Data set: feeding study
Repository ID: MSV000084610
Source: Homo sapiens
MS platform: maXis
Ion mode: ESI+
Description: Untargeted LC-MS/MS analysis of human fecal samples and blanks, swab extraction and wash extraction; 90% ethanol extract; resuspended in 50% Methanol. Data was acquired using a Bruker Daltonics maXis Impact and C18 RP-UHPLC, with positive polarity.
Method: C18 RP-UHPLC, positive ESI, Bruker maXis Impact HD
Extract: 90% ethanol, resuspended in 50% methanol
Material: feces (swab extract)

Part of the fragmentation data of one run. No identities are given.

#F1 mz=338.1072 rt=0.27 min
Top, above 50% of base peak: m/z 218.9842 / 182.9627
High, 15-50%: m/z 200.9728 / 219.9847 / 220.9816 / 190.9898 / 201.9735 / 202.9701 / 183.9633 / 184.9600

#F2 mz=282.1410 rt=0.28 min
Top, above 50% of base peak: m/z 218.9830 / 198.9396 / 84.9591 / 200.9726
High, 15-50%: m/z 182.9629 / 234.9603 / 190.9878 / 216.9507 / 162.9925 / 138.9727

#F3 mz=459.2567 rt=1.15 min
Top, above 50% of base peak: m/z 459.2576
High, 15-50%: m/z 112.0749 / 265.1313 / 346.1732 / 424.2188
Mid, 4-15%: m/z 182.0933 / 225.0860 / 283.1394 / 187.1828 / 182.0272

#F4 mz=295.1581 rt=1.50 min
Top, above 50% of base peak: m/z 136.0752
High, 15-50%: m/z 191.1182 / 91.0541 / 149.1068 / 237.1102
Mid, 4-15%: m/z 119.0500 / 123.0788 / 137.0971 / 192.1200 / 295.1547

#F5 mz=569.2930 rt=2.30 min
Top, above 50% of base peak: m/z 323.1966
High, 15-50%: m/z 196.1331 / 371.2175 / 353.2088 / 324.2012
Mid, 4-15%: m/z 245.1832 / 389.2296 / 164.1075 / 186.1108 / 392.1950

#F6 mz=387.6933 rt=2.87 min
Top, above 50% of base peak: m/z 120.0793
High, 15-50%: m/z 239.1134 / 110.0715 / 257.1229 / 171.0748 / 176.1054
Mid, 4-15%: m/z 119.0732 / 128.1065 / 285.1324 / 86.0993

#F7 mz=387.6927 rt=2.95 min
Top, above 50% of base peak: m/z 120.0798 / 110.0708
High, 15-50%: m/z 176.1066 / 257.1255 / 239.1123 / 171.0758
Mid, 4-15%: m/z 268.1061 / 156.0756 / 193.1089 / 258.1261

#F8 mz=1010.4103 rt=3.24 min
Top, above 50% of base peak: m/z 213.1225 / 798.2939
High, 15-50%: m/z 410.1742 / 762.2729 / 799.3016 / 780.2766 / 618.2335 / 600.2150 / 382.1833
Mid, 4-15%: m/z 438.1680

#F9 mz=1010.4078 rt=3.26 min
Top, above 50% of base peak: m/z 213.1213 / 798.2900
High, 15-50%: m/z 410.1718 / 799.2953 / 762.2670 / 780.2858 / 438.1692 / 214.1253
Mid, 4-15%: m/z 600.2231 / 1010.4077

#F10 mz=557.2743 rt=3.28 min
Top, above 50% of base peak: m/z 557.2741
High, 15-50%: m/z 213.1236
Mid, 4-15%: m/z 316.1664 / 203.0839 / 131.0688 / 231.0784
Low, below 4%: m/z 297.1229 / 204.0854 / 317.1747 / 223.1176

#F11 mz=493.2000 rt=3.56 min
Top, above 50% of base peak: m/z 491.2049
High, 15-50%: m/z 493.2012 / 245.1135 / 433.1998
Mid, 4-15%: m/z 479.2387

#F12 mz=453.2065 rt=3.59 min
Top, above 50% of base peak: m/z 451.2102
High, 15-50%: m/z 453.2059 / 393.2065
Mid, 4-15%: m/z 394.2090
